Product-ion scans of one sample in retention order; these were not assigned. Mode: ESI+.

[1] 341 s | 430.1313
- big peaks (50-100%): 97.011
- small peaks (0-10%): 430.132

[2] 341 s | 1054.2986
- big peaks (50-100%): 239.095, 299.062, 355.071, 359.029
- mid-size peaks (10-50%): 73.048, 91.058, 149.045, 167.056, 225.043, 285.010

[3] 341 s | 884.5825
- big peaks (50-100%): 184.074
- small peaks (0-10%): 86.097, 125.000

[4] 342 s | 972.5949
- big peaks (50-100%): 755.523
- mid-size peaks (10-50%): 86.097, 701.441, 771.517, 879.517
- small peaks (0-10%): 146.982, 184.074, 429.298, 825.424, 938.586

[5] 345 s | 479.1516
- big peaks (50-100%): 97.011
- small peaks (0-10%): 479.152

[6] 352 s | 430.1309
- big peaks (50-100%): 97.011
- small peaks (0-10%): 430.132

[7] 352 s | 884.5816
- big peaks (50-100%): 184.074
- mid-size peaks (10-50%): 86.097
- small peaks (0-10%): 125.000, 701.430

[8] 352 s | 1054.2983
- big peaks (50-100%): 239.095, 299.062, 355.070, 359.029
- mid-size peaks (10-50%): 73.047, 91.058, 149.045, 167.056, 225.043, 285.010

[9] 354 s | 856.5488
- big peaks (50-100%): 184.074
- mid-size peaks (10-50%): 331.264, 387.290, 715.529
- small peaks (0-10%): 86.097, 91.055, 175.149, 185.077, 217.032, 333.280

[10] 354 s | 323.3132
- big peaks (50-100%): 323.313
- small peaks (0-10%): 323.147

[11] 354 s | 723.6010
- big peaks (50-100%): 723.602
- small peaks (0-10%): 59.050, 60.919, 60.922, 89.060, 184.074

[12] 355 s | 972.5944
- big peaks (50-100%): 755.523
- mid-size peaks (10-50%): 86.097, 701.438, 771.517, 879.517
- small peaks (0-10%): 146.982, 389.263, 429.295, 445.293, 938.586

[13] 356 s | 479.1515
- big peaks (50-100%): 97.011
- small peaks (0-10%): 479.151

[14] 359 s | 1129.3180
- big peaks (50-100%): 167.056, 225.043, 239.095, 299.062, 355.070, 359.029
- mid-size peaks (10-50%): 91.058, 285.011, 300.062, 360.030

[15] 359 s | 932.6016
- big peaks (50-100%): 184.074
- small peaks (0-10%): 86.097, 125.000, 216.003, 715.550, 731.525

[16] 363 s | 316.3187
- big peaks (50-100%): 316.319
- small peaks (0-10%): 213.205, 215.153

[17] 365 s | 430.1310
- big peaks (50-100%): 97.011
- small peaks (0-10%): 430.132

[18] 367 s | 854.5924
- big peaks (50-100%): 184.074
- small peaks (0-10%): 86.097, 125.000

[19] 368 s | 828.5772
- big peaks (50-100%): 184.074
- small peaks (0-10%): 86.097, 125.000

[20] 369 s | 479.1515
- big peaks (50-100%): 97.011
- small peaks (0-10%): 479.153

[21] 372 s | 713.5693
- big peaks (50-100%): 713.570
- small peaks (0-10%): 60.921, 119.086, 184.075

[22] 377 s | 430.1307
- big peaks (50-100%): 97.011
- small peaks (0-10%): 430.132

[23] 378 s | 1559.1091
- big peaks (50-100%): 637.556, 655.566
- small peaks (0-10%): 159.117, 253.195, 363.306, 381.317, 619.545, 673.577, 841.532, 842.526

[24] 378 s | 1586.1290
- big peaks (50-100%): 637.556, 638.559, 655.567, 656.571, 663.572, 664.576, 681.583, 682.585, 815.510
- mid-size peaks (10-50%): 217.086

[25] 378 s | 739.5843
- big peaks (50-100%): 739.586
- small peaks (0-10%): 59.061, 60.921, 102.092, 184.074, 331.264, 701.252

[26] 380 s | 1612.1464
- big peaks (50-100%): 663.571, 664.575, 681.583, 682.585, 815.509, 841.525
- mid-size peaks (10-50%): 253.196, 381.314, 645.563, 655.562

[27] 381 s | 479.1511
- big peaks (50-100%): 97.011
- small peaks (0-10%): 479.152

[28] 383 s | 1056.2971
- big peaks (50-100%): 73.047, 167.056, 239.095, 299.062, 355.070, 359.029
- mid-size peaks (10-50%): 91.058, 149.045, 225.043, 285.009

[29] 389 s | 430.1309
- big peaks (50-100%): 97.011
- small peaks (0-10%): 215.259, 430.131

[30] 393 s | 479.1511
- big peaks (50-100%): 97.011
- small peaks (0-10%): 479.152

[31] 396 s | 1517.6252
- big peaks (50-100%): 135.081, 295.133
- mid-size peaks (10-50%): 107.050, 136.084, 251.143, 296.136, 345.185, 549.228, 1268.526
- small peaks (0-10%): 389.175

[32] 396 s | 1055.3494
- big peaks (50-100%): 73.048, 239.095, 299.063, 355.071, 359.030, 1055.346
- mid-size peaks (10-50%): 167.056, 225.043, 300.063, 356.072

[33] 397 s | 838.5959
- big peaks (50-100%): 184.074
- small peaks (0-10%): 86.097, 125.000

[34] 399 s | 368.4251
- big peaks (50-100%): 368.425
- small peaks (0-10%): 60.081

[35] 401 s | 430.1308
- big peaks (50-100%): 97.011
- small peaks (0-10%): 430.132

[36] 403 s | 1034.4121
- big peaks (50-100%): 135.081, 251.144, 255.102, 295.133
- mid-size peaks (10-50%): 211.112, 509.198, 549.227, 973.396
- small peaks (0-10%): 345.185, 839.321

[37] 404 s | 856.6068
- big peaks (50-100%): 184.074
- small peaks (0-10%): 86.097, 87.045, 115.076, 117.091, 125.000, 387.291, 715.530

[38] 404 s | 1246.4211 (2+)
- big peaks (50-100%): 175.133, 233.175
- mid-size peaks (10-50%): 291.218, 705.538
- small peaks (0-10%): 173.117, 176.136, 215.165, 234.179, 349.258, 367.268

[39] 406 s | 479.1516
- big peaks (50-100%): 97.011
- small peaks (0-10%): 479.152

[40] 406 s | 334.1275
- big peaks (50-100%): 294.115, 314.121
- mid-size peaks (10-50%): 334.128
- small peaks (0-10%): 274.109

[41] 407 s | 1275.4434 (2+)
- big peaks (50-100%): 175.133, 233.175
- mid-size peaks (10-50%): 239.096, 291.217, 299.062, 349.256, 355.072, 705.256
- small peaks (0-10%): 215.165, 705.379

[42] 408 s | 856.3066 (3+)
- big peaks (50-100%): 184.074
- mid-size peaks (10-50%): 838.597
- small peaks (0-10%): 387.290, 715.530

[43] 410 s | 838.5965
- big peaks (50-100%): 184.074
- small peaks (0-10%): 86.097, 125.000

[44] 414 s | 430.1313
- big peaks (50-100%): 97.011
- small peaks (0-10%): 430.132

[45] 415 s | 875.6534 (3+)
- big peaks (50-100%): 184.074
- mid-size peaks (10-50%): 185.077
- small peaks (0-10%): 233.175, 291.217, 692.549

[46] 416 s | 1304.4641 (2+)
- big peaks (50-100%): 233.175
- mid-size peaks (10-50%): 215.163, 234.179, 291.216, 349.261, 367.271, 425.311, 679.625, 702.168, 2331.837

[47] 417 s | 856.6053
- big peaks (50-100%): 184.074
- small peaks (0-10%): 86.097, 117.091, 215.275

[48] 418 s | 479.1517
- big peaks (50-100%): 97.011
- small peaks (0-10%): 216.562, 479.153

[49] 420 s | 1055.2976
- big peaks (50-100%): 73.048, 91.058, 167.056, 225.043, 239.095, 299.062, 355.070, 359.029
- mid-size peaks (10-50%): 285.010, 356.071

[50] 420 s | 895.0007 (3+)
- big peaks (50-100%): 184.074
- mid-size peaks (10-50%): 233.175, 711.539
- small peaks (0-10%): 185.077, 291.216, 301.683, 349.260, 407.301, 425.308, 835.522

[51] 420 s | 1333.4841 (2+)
- big peaks (50-100%): 233.175
- mid-size peaks (10-50%): 215.165, 231.159, 291.218, 349.257, 469.150, 707.320
- small peaks (0-10%): 802.239, 907.671, 1177.307

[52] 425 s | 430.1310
- big peaks (50-100%): 97.011
- small peaks (0-10%): 430.132

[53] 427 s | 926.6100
- big peaks (50-100%): 709.539
- mid-size peaks (10-50%): 86.097, 184.074, 655.456, 725.532, 833.531
- small peaks (0-10%): 146.982, 389.267, 429.298, 892.602

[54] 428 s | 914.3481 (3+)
- big peaks (50-100%): 233.175
- mid-size peaks (10-50%): 227.201, 234.179, 291.218, 349.257, 407.303, 599.440, 701.514
- small peaks (0-10%): 465.343, 732.541

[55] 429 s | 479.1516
- big peaks (50-100%): 97.011
- small peaks (0-10%): 479.152

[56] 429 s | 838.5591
- big peaks (50-100%): 184.074
- small peaks (0-10%): 86.097, 125.000

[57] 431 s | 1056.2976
- big peaks (50-100%): 73.048, 167.056, 239.095, 299.062, 355.070, 359.028
- mid-size peaks (10-50%): 91.058, 149.045, 225.043, 285.009

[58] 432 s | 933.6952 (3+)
- big peaks (50-100%): 233.175
- mid-size peaks (10-50%): 291.217, 301.685, 349.257, 407.299
- small peaks (0-10%): 234.178, 309.227, 425.311, 465.341, 701.898

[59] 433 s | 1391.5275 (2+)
- big peaks (50-100%): 233.175
- mid-size peaks (10-50%): 193.143, 215.166, 228.028, 291.217, 349.260, 702.710, 716.501, 2149.990

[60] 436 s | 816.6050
- big peaks (50-100%): 184.074
- mid-size peaks (10-50%): 665.587, 683.599
- small peaks (0-10%): 86.097, 95.086, 125.000, 145.101, 159.117, 253.195, 381.315

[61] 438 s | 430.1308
- big peaks (50-100%): 97.011
- small peaks (0-10%): 430.132

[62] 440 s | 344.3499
- big peaks (50-100%): 344.350
- small peaks (0-10%): 216.557

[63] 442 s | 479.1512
- big peaks (50-100%): 97.011
- small peaks (0-10%): 479.151

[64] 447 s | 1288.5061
- big peaks (50-100%): 135.081, 251.143, 295.133, 1227.492
- mid-size peaks (10-50%): 211.112, 255.102, 345.186, 509.198, 549.229
- small peaks (0-10%): 107.050

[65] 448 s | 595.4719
- big peaks (50-100%): 67.055, 79.055, 81.070, 93.070, 95.086, 107.086, 121.102, 215.075, 595.471
- mid-size peaks (10-50%): 91.055

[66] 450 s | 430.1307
- big peaks (50-100%): 97.011
- small peaks (0-10%): 165.091, 430.132

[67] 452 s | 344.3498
- big peaks (50-100%): 344.350
- small peaks (0-10%): 60.925, 240.233, 241.237

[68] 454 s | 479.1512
- big peaks (50-100%): 97.011
- small peaks (0-10%): 479.152

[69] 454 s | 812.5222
- big peaks (50-100%): 184.074
- small peaks (0-10%): 86.097, 125.000

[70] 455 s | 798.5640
- big peaks (50-100%): 184.074
- mid-size peaks (10-50%): 86.097, 146.982, 615.438
- small peaks (0-10%): 95.086, 125.000, 331.265, 387.290, 657.546, 739.431

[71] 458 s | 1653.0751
- big peaks (50-100%): 184.074
- small peaks (0-10%): 125.000, 185.077, 826.540, 827.542

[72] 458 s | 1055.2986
- big peaks (50-100%): 73.047, 167.056, 225.043, 239.095, 299.062, 355.070, 359.029
- mid-size peaks (10-50%): 91.058, 285.010, 300.063

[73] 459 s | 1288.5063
- big peaks (50-100%): 135.081, 251.143, 255.102, 295.133, 1227.491
- mid-size peaks (10-50%): 211.112, 345.185, 509.196, 549.229
- small peaks (0-10%): 107.049

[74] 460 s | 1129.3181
- big peaks (50-100%): 167.056, 225.043, 239.095, 299.062, 355.070, 359.029
- mid-size peaks (10-50%): 91.058, 149.045, 285.010, 360.030

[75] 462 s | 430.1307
- big peaks (50-100%): 97.011
- small peaks (0-10%): 165.091, 430.131

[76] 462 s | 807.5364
- big peaks (50-100%): 184.074
- mid-size peaks (10-50%): 185.077
- small peaks (0-10%): 86.097, 125.000

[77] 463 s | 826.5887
- big peaks (50-100%): 184.074
- small peaks (0-10%): 86.097, 125.000

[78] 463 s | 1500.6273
- big peaks (50-100%): 119.086, 135.081, 295.133
- mid-size peaks (10-50%): 239.094, 251.144, 299.062, 329.190, 373.180, 549.228, 1345.568

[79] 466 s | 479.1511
- big peaks (50-100%): 97.011
- small peaks (0-10%): 479.152

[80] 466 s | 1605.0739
- big peaks (50-100%): 184.074
- small peaks (0-10%): 125.000, 185.077, 802.538, 803.541

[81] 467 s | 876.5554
- big peaks (50-100%): 184.074
- small peaks (0-10%): 86.097, 125.000

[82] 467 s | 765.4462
- big peaks (50-100%): 184.074
- mid-size peaks (10-50%): 146.982, 185.077, 641.455
- small peaks (0-10%): 67.055, 79.055, 86.097, 93.071, 125.000, 619.476

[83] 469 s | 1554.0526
- big peaks (50-100%): 184.074
- small peaks (0-10%): 125.000, 752.525, 802.539

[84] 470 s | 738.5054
- big peaks (50-100%): 184.074
- small peaks (0-10%): 86.097, 125.000

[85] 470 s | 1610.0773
- big peaks (50-100%): 625.481, 808.547
- mid-size peaks (10-50%): 184.074, 198.089, 471.250, 619.472, 749.474
- small peaks (0-10%): 185.077, 335.259, 524.316

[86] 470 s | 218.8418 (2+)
- big peaks (50-100%): 60.578, 107.087, 121.102, 135.117, 159.117, 161.097, 173.133, 177.128, 201.127, 216.084

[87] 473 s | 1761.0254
- big peaks (50-100%): 695.504, 696.508
- mid-size peaks (10-50%): 131.086, 184.074
- small peaks (0-10%): 129.070, 133.101, 145.101, 157.101, 159.117, 385.275

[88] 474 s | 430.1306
- big peaks (50-100%): 97.011
- small peaks (0-10%): 165.091, 430.131

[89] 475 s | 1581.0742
- big peaks (50-100%): 184.074
- small peaks (0-10%): 125.000, 185.077

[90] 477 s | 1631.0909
- big peaks (50-100%): 184.074
- small peaks (0-10%): 125.000, 185.077

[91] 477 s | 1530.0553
- big peaks (50-100%): 184.074
- small peaks (0-10%): 125.000, 752.525, 778.538

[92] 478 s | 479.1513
- big peaks (50-100%): 97.011
- small peaks (0-10%): 479.151

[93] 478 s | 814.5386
- big peaks (50-100%): 184.074
- small peaks (0-10%): 86.097, 125.000

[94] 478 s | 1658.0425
- big peaks (50-100%): 184.074
- small peaks (0-10%): 125.000, 778.537

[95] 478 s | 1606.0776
- big peaks (50-100%): 184.074
- small peaks (0-10%): 125.000, 185.077, 198.089, 500.315

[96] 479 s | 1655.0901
- big peaks (50-100%): 184.074
- small peaks (0-10%): 125.000, 185.077

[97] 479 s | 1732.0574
- big peaks (50-100%): 184.074
- small peaks (0-10%): 125.000, 852.555

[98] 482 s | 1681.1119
- big peaks (50-100%): 184.074
- small peaks (0-10%): 125.000, 185.077

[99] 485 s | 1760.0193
- big peaks (50-100%): 695.504
- small peaks (0-10%): 121.102, 129.070, 131.086, 133.101, 143.086, 145.101, 159.117, 184.074, 385.273

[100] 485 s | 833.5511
- big peaks (50-100%): 184.074
- mid-size peaks (10-50%): 185.077
- small peaks (0-10%): 86.097, 125.000

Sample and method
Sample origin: Danio rerio
Mass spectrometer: Thermo Q Exactive HF-X Orbitrap
Study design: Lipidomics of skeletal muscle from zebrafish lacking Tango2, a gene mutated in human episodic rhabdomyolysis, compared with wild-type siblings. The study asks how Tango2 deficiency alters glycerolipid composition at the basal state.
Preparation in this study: Whole zebrafish (4 weeks) homogenized in MTBE/methanol/water; upper phase dried, reconstituted in IPA. Reversed-phase C18 UPLC, Q Exactive, positive/negative switching, data-dependent MS/MS; LipidSearch.
Material: muscle
Method: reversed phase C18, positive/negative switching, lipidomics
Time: 4 weeks
Genotype: wild type
Project: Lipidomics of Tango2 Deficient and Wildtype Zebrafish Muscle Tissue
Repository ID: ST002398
